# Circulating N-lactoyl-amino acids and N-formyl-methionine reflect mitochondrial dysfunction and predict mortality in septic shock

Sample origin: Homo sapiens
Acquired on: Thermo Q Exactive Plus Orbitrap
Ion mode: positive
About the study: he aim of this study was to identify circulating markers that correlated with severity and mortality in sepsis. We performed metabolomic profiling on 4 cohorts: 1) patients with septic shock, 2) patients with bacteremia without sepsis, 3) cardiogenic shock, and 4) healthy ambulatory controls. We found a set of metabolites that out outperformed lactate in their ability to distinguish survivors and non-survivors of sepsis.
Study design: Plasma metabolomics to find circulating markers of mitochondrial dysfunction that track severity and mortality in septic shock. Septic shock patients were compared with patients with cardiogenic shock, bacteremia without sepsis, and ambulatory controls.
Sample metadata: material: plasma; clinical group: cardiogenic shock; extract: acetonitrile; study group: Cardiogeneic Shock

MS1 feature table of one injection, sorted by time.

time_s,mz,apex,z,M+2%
262,337.175,5.0e5,1,-
262,244.064,4.7e5,-,-
262,137.083,4.7e5,-,-
262,671.203,3.4e5,-,-
262,479.202,3.3e5,-,-
262,782.724,2.8e5,2,-
262,837.757,2.4e5,-,-
262,693.184,2.3e5,-,-
262,546.254,2.3e5,-,-
262,551.209,2.3e5,-,-
262,196.097,2.2e5,-,-
262,203.116,1.8e5,-,-
262,814.736,1.7e5,2,-
262,881.782,1.3e5,-,-
262,309.100,1.3e5,-,-
262,825.492,1.2e5,2,-
262,750.207,1.2e5,-,-
262,168.077,1.2e5,-,-
262,847.505,1.1e5,2,-
262,115.070,9.1e4,-,-
262,836.749,9.0e4,-,-
263,118.123,1.2e6,-,-
263,358.087,9.2e5,1,-
263,226.128,7.8e5,-,-
263,632.400,6.4e5,1,-
263,637.355,6.0e5,1,-
263,615.373,4.3e5,1,-
263,163.096,4.2e5,-,-
263,426.139,3.6e5,-,-
263,403.320,3.2e5,-,-
263,385.310,2.9e5,-,-
263,804.486,2.8e5,2,-
263,247.105,2.7e5,-,-
263,837.505,2.3e5,2,-
263,826.751,2.2e5,-,-
263,279.134,2.0e5,-,-
263,814.987,1.8e5,2,-
263,374.061,1.8e5,-,-
263,858.763,1.6e5,1,-
263,677.339,1.6e5,-,-
263,848.764,1.6e5,-,-
263,859.518,1.6e5,2,-
263,398.202,1.3e5,-,-
263,135.091,1.2e5,-,-
263,481.218,1.2e5,-,-
263,826.245,1.1e5,-,-
263,202.109,1.1e5,-,-
263,891.781,1.1e5,-,-
263,610.359,1.1e5,-,-
264,100.076,1.6e6,1,-
264,268.090,1.5e6,1,-
264,304.161,1.0e6,-,-
264,134.117,8.2e5,1,-
264,160.097,6.0e5,-,-
264,221.092,5.0e5,-,-
264,321.181,4.5e5,-,-
264,243.134,4.3e5,-,-
264,182.079,2.2e5,-,-
264,340.196,2.2e5,-,-
264,827.001,1.7e5,-,-
264,746.467,1.7e5,-,-
264,184.097,1.4e5,-,-
264,237.087,1.0e5,-,-
264,485.275,9.2e4,-,-
266,348.238,1.5e6,1,-
266,199.063,8.2e5,-,-
266,140.037,5.5e5,-,-
266,284.064,4.7e5,-,-
266,394.147,4.7e5,-,-
266,613.358,3.5e5,2,-
266,635.371,3.5e5,2,-
266,591.345,3.3e5,2,-
266,166.090,2.4e5,-,-
266,275.123,2.4e5,-,-
266,657.384,2.2e5,2,-
266,319.165,1.6e5,-,-
266,162.020,1.6e5,-,-
266,679.396,1.5e5,2,-
266,243.074,1.4e5,-,-
266,274.165,1.4e5,-,-
266,433.874,1.3e5,-,-
266,871.028,1.1e5,-,-
266,723.429,8.6e4,-,-
266,838.258,8.5e4,-,-
266,173.129,8.3e4,-,-
267,221.045,9.9e5,-,-
267,158.081,6.6e5,-,-
267,569.333,3.5e5,2,-
267,152.069,3.2e5,-,-
267,547.319,3.1e5,2,-
267,525.307,2.4e5,2,-
267,188.128,2.2e5,-,-
267,122.063,2.2e5,-,-
267,215.103,2.0e5,-,-
267,176.092,2.0e5,-,-
267,180.063,1.9e5,-,-
267,197.078,1.7e5,-,-
267,353.192,1.5e5,-,-
267,217.068,1.5e5,-,-
267,98.060,9.5e4,-,-
268,148.097,1.5e6,1,-
268,172.097,6.8e5,-,-
268,156.065,2.6e5,-,-
268,157.072,2.2e5,-,-
268,174.050,1.9e5,-,-
268,503.293,1.6e5,2,-
268,174.076,1.5e5,-,-
268,297.106,1.1e5,-,-
268,455.286,8.8e4,-,-
268,203.081,8.0e4,-,-
269,86.060,1.5e6,-,-
269,206.040,4.6e5,-,-
269,88.076,4.4e5,-,-
269,164.071,4.1e5,-,-
269,186.112,3.4e5,-,-
269,346.174,3.0e5,1,-
269,162.112,2.5e5,-,-
269,120.066,1.5e5,-,-
269,171.113,1.4e5,-,-
269,324.080,1.4e5,-,-
269,194.079,1.2e5,-,-
269,179.054,1.2e5,-,-
269,481.280,1.1e5,-,-
269,351.176,9.3e4,-,-
269,98.071,8.7e4,-,-
270,492.143,1.5e6,1,-
270,204.087,1.3e6,1,-
270,230.139,1.1e6,1,-
270,122.081,9.5e5,-,-
270,129.102,7.5e5,-,-
270,182.081,6.0e5,1,-
270,162.076,5.5e5,-,-
270,186.076,5.1e5,-,-
270,184.058,4.9e5,-,-
270,538.149,3.6e5,1,-
270,74.071,3.6e5,-,-
270,465.169,3.1e5,-,-
270,192.123,2.9e5,-,-
270,138.055,2.7e5,-,-
270,126.055,1.7e5,-,-
270,415.114,1.6e5,-,-
270,176.061,1.4e5,-,-
270,229.155,1.1e5,-,-
270,444.152,1.1e5,-,-
270,151.084,8.5e4,-,-
270,585.270,8.5e4,-,-
272,260.053,1.5e6,1,7
272,139.050,1.4e6,-,-
272,87.063,7.8e5,-,-
272,128.071,7.5e5,-,-
272,165.076,5.3e5,-,-
272,182.102,4.2e5,-,-
272,85.028,4.0e5,-,-
272,184.037,3.9e5,-,-
272,215.064,3.3e5,-,-
272,189.073,3.3e5,-,-
272,277.176,3.1e5,-,-
272,103.039,1.5e5,-,-
272,119.070,1.4e5,-,-
272,87.044,1.3e5,-,-
272,190.045,1.2e5,-,-
272,120.102,1.2e5,-,-
272,279.031,1.0e5,-,-
272,175.119,9.4e4,-,-
272,321.078,8.8e4,-,-
272,73.076,7.7e4,-,-
273,158.118,1.3e6,1,-
273,162.014,8.4e5,-,-
273,114.055,8.1e5,-,-
273,142.086,7.8e5,-,-
273,132.066,5.5e5,-,-
273,188.176,4.8e5,1,-
273,154.047,4.3e5,-,-
273,220.151,1.0e5,-,-
274,151.062,1.6e6,1,5
274,200.128,1.3e6,1,-
274,122.081,1.1e6,-,-
274,175.071,7.8e5,-,-
274,157.061,6.9e5,-,-
274,222.097,6.2e5,-,-
274,144.066,5.7e5,-,-
274,217.118,5.3e5,-,-
274,102.055,5.2e5,-,-
274,239.100,4.7e5,-,-
274,240.120,4.5e5,-,-
274,596.223,4.3e5,1,-
274,194.022,4.2e5,-,-
274,247.079,3.8e5,-,-
274,166.975,3.1e5,-,-
274,359.124,3.1e5,-,-
274,302.196,3.1e5,-,-
274,104.992,2.8e5,-,-
274,251.075,2.8e5,-,-
274,219.137,2.3e5,-,-
274,199.001,2.1e5,-,-
274,433.071,2.0e5,-,-
274,265.091,1.9e5,-,-
274,430.161,1.9e5,-,-
274,243.139,1.6e5,-,-
274,87.026,1.6e5,-,-
